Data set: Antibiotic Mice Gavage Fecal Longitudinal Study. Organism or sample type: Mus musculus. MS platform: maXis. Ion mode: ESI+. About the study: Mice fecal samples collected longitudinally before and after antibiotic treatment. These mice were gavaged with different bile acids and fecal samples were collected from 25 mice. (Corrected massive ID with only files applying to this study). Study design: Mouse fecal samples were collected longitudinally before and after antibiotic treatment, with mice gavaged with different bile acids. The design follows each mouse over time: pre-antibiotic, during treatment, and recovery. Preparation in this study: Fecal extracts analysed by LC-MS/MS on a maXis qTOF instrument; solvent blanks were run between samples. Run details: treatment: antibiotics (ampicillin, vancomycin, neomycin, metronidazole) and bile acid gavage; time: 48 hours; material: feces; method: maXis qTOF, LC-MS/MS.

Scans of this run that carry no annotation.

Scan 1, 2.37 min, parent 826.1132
Tall [above 25% of base peak]:
188.0702 / 622.0281
Medium [5-25%]:
204.0877 / 205.0957 / 621.9420 / 623.0435
Short [below 5%]:
129.1038 / 138.0548 / 146.0600 / 167.0294 / 168.1025 / 189.0740 / 274.1105 / 292.1037

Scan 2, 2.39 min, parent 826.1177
Tall [above 25% of base peak]:
188.0711 / 205.0941 / 622.0302
Medium [5-25%]:
138.0530 / 168.0668 / 189.0708 / 204.0853 / 623.0342
Short [below 5%]:
126.0538 / 206.1038 / 224.1041 / 281.1156 / 528.1772 / 622.9756

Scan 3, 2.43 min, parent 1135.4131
Tall [above 25% of base peak]:
204.0856 / 274.0902 / 292.1037 / 366.1398 / 657.2378
Medium [5-25%]:
274.0551 / 275.1028 / 279.1252 / 293.1038 / 454.1578 / 528.2036 / 721.7720 / 931.0237 / 1135.4124

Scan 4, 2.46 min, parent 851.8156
Tall [above 25% of base peak]:
204.0863 / 274.0899 / 292.1007 / 366.1402
Medium [5-25%]:
138.0554 / 167.0298 / 168.0690 / 179.0334 / 186.0731 / 229.1617 / 256.0832 / 275.0927 / 367.1389 / 528.1849

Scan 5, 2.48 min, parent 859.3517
Tall [above 25% of base peak]:
163.0600 / 204.0871 / 366.1379 / 704.3467
Medium [5-25%]:
145.0491 / 168.0682 / 173.0926 / 186.0749 / 205.0919 / 274.0933 / 292.1006 / 528.1974 / 532.2593 / 705.3546

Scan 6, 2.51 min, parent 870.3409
Tall [above 25% of base peak]:
145.0518 / 163.0598 / 173.0919 / 204.0859 / 274.1387 / 325.1136 / 366.1350 / 704.3425 / 726.3193
Medium [5-25%]:
127.0376 / 168.0631 / 347.1045 / 705.3411 / 727.3409

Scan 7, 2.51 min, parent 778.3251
Tall [above 25% of base peak]:
163.0627 / 168.0646 / 173.0964 / 204.0870 / 366.1420 / 704.3458
Medium [5-25%]:
145.0488 / 205.0895 / 329.1814 / 431.2099 / 528.1981 / 532.2604 / 690.2595 / 705.3499

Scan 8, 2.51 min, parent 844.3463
Tall [above 25% of base peak]:
163.0603 / 173.0941 / 204.0869 / 366.1381 / 704.3481
Medium [5-25%]:
138.0576 / 145.0590 / 168.0661 / 186.0796 / 205.0871 / 274.1421 / 325.1166 / 528.1880 / 705.3441

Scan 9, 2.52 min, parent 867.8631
Tall [above 25% of base peak]:
163.0593 / 173.0924 / 204.0858 / 325.1118 / 366.1366 / 704.3364
Medium [5-25%]:
145.0517 / 164.0637 / 205.0978 / 347.0912 / 528.2005 / 705.3542 / 726.3193 / 727.3308

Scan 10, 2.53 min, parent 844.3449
Tall [above 25% of base peak]:
163.0613 / 173.0930 / 204.0875 / 366.1413 / 704.3456
Medium [5-25%]:
138.0554 / 145.0490 / 168.0640 / 186.0741 / 205.0893 / 274.1399 / 325.1169 / 532.2671 / 705.3479

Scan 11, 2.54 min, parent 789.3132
Tall [above 25% of base peak]:
163.0607 / 173.0934 / 204.0854 / 347.0976 / 366.1381 / 704.3461
Medium [5-25%]:
127.0415 / 145.0445 / 168.0677 / 186.0798 / 325.1100 / 528.1942 / 705.3567 / 726.3179

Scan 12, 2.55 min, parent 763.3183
Tall [above 25% of base peak]:
163.0596 / 173.0924 / 204.0868 / 366.1364 / 704.3477
Medium [5-25%]:
145.0510 / 168.0660 / 186.0778 / 205.0910 / 295.1031 / 431.2097 / 501.2648 / 532.2622 / 705.3500

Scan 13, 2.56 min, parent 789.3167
Tall [above 25% of base peak]:
163.0597 / 173.0936 / 186.0754 / 204.0876 / 366.1334
Medium [5-25%]:
145.0489 / 274.1364 / 325.1162 / 347.0898 / 368.1263 / 501.2563 / 528.2028 / 704.3489 / 726.3235

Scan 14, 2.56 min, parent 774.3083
Tall [above 25% of base peak]:
163.0587 / 173.0948 / 204.0876 / 704.3511
Medium [5-25%]:
126.0584 / 127.0405 / 138.0568 / 168.0637 / 186.0744 / 274.1423 / 366.1440 / 501.2645 / 532.2674 / 705.3599

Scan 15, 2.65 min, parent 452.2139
Tall [above 25% of base peak]:
129.0658 / 213.1227
Medium [5-25%]:
84.0771 / 116.0755 / 147.0420 / 167.0794 / 195.0756 / 214.1005 / 214.1235 / 223.0757 / 229.1512 / 231.1142 / 249.0894 / 298.1375

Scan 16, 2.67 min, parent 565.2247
Tall [above 25% of base peak]:
134.0972 / 197.1275
Medium [5-25%]:
135.0995 / 184.0712 / 195.1156 / 213.1225 / 223.1101 / 241.0934 / 305.1529 / 349.1417 / 367.1596 / 385.1593 / 475.1830
Short [below 5%]:
195.0717

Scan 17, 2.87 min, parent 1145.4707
Tall [above 25% of base peak]:
233.1478 / 497.2599 / 498.2626
Medium [5-25%]:
204.0873 / 234.1504 / 366.1233 / 479.2542 / 499.2640 / 659.3309 / 660.3165 / 821.3763 / 822.3744 / 1145.4706
Short [below 5%]:
177.0564

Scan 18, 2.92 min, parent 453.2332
Tall [above 25% of base peak]:
177.1029 / 348.1900 / 453.2341
Medium [5-25%]:
136.0726 / 198.1342 / 282.1396 / 304.2057 / 322.2068 / 349.1942 / 365.2227 / 366.2019 / 367.2039 / 410.2435 / 411.2281

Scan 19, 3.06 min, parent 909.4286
Tall [above 25% of base peak]:
553.2628 / 554.2606
Medium [5-25%]:
188.0772 / 189.1187 / 204.0888 / 226.1211 / 243.1381 / 252.1329 / 281.1610 / 288.1922 / 297.1938 / 313.1290 / 454.2177 / 555.2667

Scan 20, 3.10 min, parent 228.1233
Tall [above 25% of base peak]:
115.0528 / 183.0903
Medium [5-25%]:
116.0563 / 142.0622 / 168.0792 / 182.0869 / 184.0998 / 201.1021
Short [below 5%]:
98.9347 / 111.0611 / 130.0645 / 144.0851 / 146.0620 / 175.1294

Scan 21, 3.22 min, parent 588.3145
Tall [above 25% of base peak]:
166.0618 / 213.1229 / 310.1769
Medium [5-25%]:
110.0691 / 124.0404 / 129.0670 / 175.1167 / 192.0675 / 195.1094 / 215.1331 / 268.0830 / 279.1442 / 311.1843 / 327.1053

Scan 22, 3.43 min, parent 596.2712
Tall [above 25% of base peak]:
156.0779 / 177.0548 / 265.1528
Medium [5-25%]:
110.0678 / 162.0524 / 178.0584 / 190.0501 / 208.0639 / 367.0793 / 368.0874 / 409.0884 / 427.1089 / 439.1047 / 505.1306

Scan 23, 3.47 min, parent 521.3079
Tall [above 25% of base peak]:
86.0975 / 157.0986 / 157.1340 / 169.1344 / 177.0558 / 185.0935 / 185.1286 / 197.1280 / 272.1601 / 284.1649 / 360.2049
Medium [5-25%]:
170.1377 / 386.2318 / 473.2644

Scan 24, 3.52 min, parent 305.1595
Tall [above 25% of base peak]:
117.0335 / 145.0297 / 177.0544
Medium [5-25%]:
91.0517 / 112.0883 / 119.0498 / 130.0610 / 131.0503 / 142.1267 / 147.0408 / 149.0594 / 156.0433 / 178.0598 / 193.9864

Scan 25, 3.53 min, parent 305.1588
Tall [above 25% of base peak]:
117.0334 / 145.0285 / 149.0615 / 177.0543
Medium [5-25%]:
103.0494 / 105.0717 / 112.0874 / 134.0292 / 136.0777 / 146.1018 / 147.0435 / 162.0557 / 186.0432 / 235.0748

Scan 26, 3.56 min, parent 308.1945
Tall [above 25% of base peak]:
135.0442 / 163.0374
Medium [5-25%]:
89.0383 / 117.0282 / 118.0311 / 145.0287 / 147.0417 / 164.0398 / 177.0465 / 220.0971
Short [below 5%]:
120.0801 / 222.1013 / 225.0595 / 270.0839

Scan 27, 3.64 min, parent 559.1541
Tall [above 25% of base peak]:
162.0538 / 190.0512
Medium [5-25%]:
163.0568 / 208.0635
Short [below 5%]:
109.0302 / 146.0574 / 177.0570 / 191.0516

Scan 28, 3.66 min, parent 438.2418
Tall [above 25% of base peak]:
147.0436 / 204.1008 / 292.2014
Medium [5-25%]:
148.0441 / 183.1089 / 201.0529 / 213.1212 / 215.1350 / 221.1281 / 227.1349 / 274.1878 / 275.1704 / 276.1830 / 294.2167

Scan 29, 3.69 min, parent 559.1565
Tall [above 25% of base peak]:
162.0544 / 190.0481
Medium [5-25%]:
163.0567 / 208.0611
Short [below 5%]:
191.0540

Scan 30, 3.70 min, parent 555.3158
Tall [above 25% of base peak]:
162.0538 / 190.0499
Medium [5-25%]:
86.0973 / 116.0705 / 129.1369 / 136.0750 / 163.0398 / 177.0525 / 181.0475 / 191.0758 / 201.1275 / 208.0600 / 248.1263 / 377.2833
